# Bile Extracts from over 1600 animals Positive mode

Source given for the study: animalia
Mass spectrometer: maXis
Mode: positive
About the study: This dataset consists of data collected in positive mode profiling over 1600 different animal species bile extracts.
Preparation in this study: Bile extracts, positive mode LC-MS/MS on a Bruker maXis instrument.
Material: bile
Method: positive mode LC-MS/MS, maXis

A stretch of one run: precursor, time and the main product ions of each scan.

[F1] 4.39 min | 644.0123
mz:126.023 int:5; mz:181.119 int:5; mz:184.079 int:6; mz:246.245 int:5; mz:305.229 int:5; mz:462.264 int:10; mz:518.197 int:4; mz:536.243 int:5; mz:554.243 int:100; mz:555.253 int:24; mz:556.253 int:11; mz:572.248 int:10; mz:644.006 int:5

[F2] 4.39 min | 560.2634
mz:119.088 int:3; mz:137.051 int:4; mz:184.062 int:3; mz:337.251 int:7; mz:338.259 int:3; mz:381.260 int:7; mz:506.233 int:8; mz:508.212 int:3; mz:522.240 int:4; mz:524.231 int:10; mz:554.238 int:3; mz:554.276 int:5; mz:558.230 int:9; mz:560.264 int:100

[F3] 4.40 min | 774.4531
mz:184.071 int:16; mz:337.260 int:17; mz:338.266 int:9; mz:462.264 int:100; mz:463.269 int:32; mz:464.270 int:12; mz:480.268 int:52; mz:481.285 int:12; mz:498.287 int:38; mz:499.293 int:9; mz:516.296 int:20; mz:520.267 int:11; mz:538.276 int:11; mz:560.256 int:7

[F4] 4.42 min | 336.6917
mz:104.094 int:12; mz:104.109 int:19; mz:130.053 int:6; mz:137.047 int:100; mz:151.084 int:7; mz:161.103 int:8; mz:171.116 int:9; mz:184.073 int:71; mz:185.078 int:7; mz:185.134 int:7; mz:205.152 int:7; mz:212.164 int:7; mz:224.154 int:9; mz:296.176 int:9

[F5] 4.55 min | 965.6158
mz:337.251 int:17; mz:338.254 int:5; mz:412.283 int:100; mz:413.286 int:29; mz:430.293 int:67; mz:431.296 int:18; mz:448.304 int:24; mz:449.309 int:7; mz:464.281 int:76; mz:465.284 int:23; mz:466.312 int:26; mz:467.315 int:7; mz:482.293 int:15; mz:500.303 int:11

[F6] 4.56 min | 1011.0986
mz:462.268 int:11; mz:464.281 int:100; mz:465.288 int:29; mz:466.279 int:7; mz:480.272 int:8; mz:482.292 int:54; mz:483.295 int:16; mz:498.286 int:9; mz:500.301 int:97; mz:501.308 int:30; mz:522.285 int:90; mz:523.288 int:29; mz:999.609 int:17; mz:1000.607 int:10

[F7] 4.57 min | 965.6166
mz:319.239 int:5; mz:337.251 int:19; mz:338.254 int:5; mz:412.283 int:100; mz:413.287 int:27; mz:430.293 int:60; mz:431.298 int:18; mz:448.303 int:21; mz:449.304 int:7; mz:464.280 int:81; mz:465.285 int:25; mz:466.310 int:20; mz:482.293 int:14; mz:500.303 int:10

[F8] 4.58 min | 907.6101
mz:337.252 int:10; mz:354.277 int:50; mz:355.280 int:16; mz:372.287 int:34; mz:373.291 int:8; mz:390.297 int:9; mz:408.308 int:20; mz:409.314 int:5; mz:464.281 int:100; mz:465.286 int:31; mz:466.282 int:9; mz:482.293 int:19; mz:483.294 int:5; mz:500.302 int:14

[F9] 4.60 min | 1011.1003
mz:462.265 int:12; mz:464.281 int:100; mz:465.284 int:30; mz:466.280 int:11; mz:482.294 int:53; mz:483.293 int:15; mz:498.287 int:10; mz:500.304 int:97; mz:501.308 int:28; mz:502.306 int:11; mz:522.284 int:89; mz:523.288 int:31; mz:999.599 int:15; mz:1000.613 int:11

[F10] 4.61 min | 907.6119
mz:337.250 int:7; mz:339.261 int:6; mz:354.280 int:45; mz:355.277 int:11; mz:372.290 int:25; mz:373.272 int:6; mz:391.290 int:6; mz:408.312 int:13; mz:464.281 int:100; mz:465.227 int:11; mz:465.282 int:32; mz:466.280 int:8; mz:482.279 int:14; mz:500.304 int:11

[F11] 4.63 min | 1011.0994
mz:462.271 int:11; mz:464.281 int:100; mz:465.284 int:28; mz:480.275 int:10; mz:482.292 int:52; mz:483.295 int:18; mz:498.284 int:9; mz:500.303 int:98; mz:501.306 int:32; mz:522.284 int:93; mz:523.288 int:29; mz:524.284 int:10; mz:999.607 int:18; mz:1000.605 int:13

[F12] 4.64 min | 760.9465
mz:184.075 int:48; mz:339.268 int:5; mz:397.270 int:7; mz:464.283 int:100; mz:465.284 int:28; mz:466.281 int:8; mz:482.293 int:16; mz:486.262 int:7; mz:500.304 int:14; mz:504.276 int:23; mz:505.280 int:7; mz:522.285 int:81; mz:523.287 int:27; mz:524.292 int:9
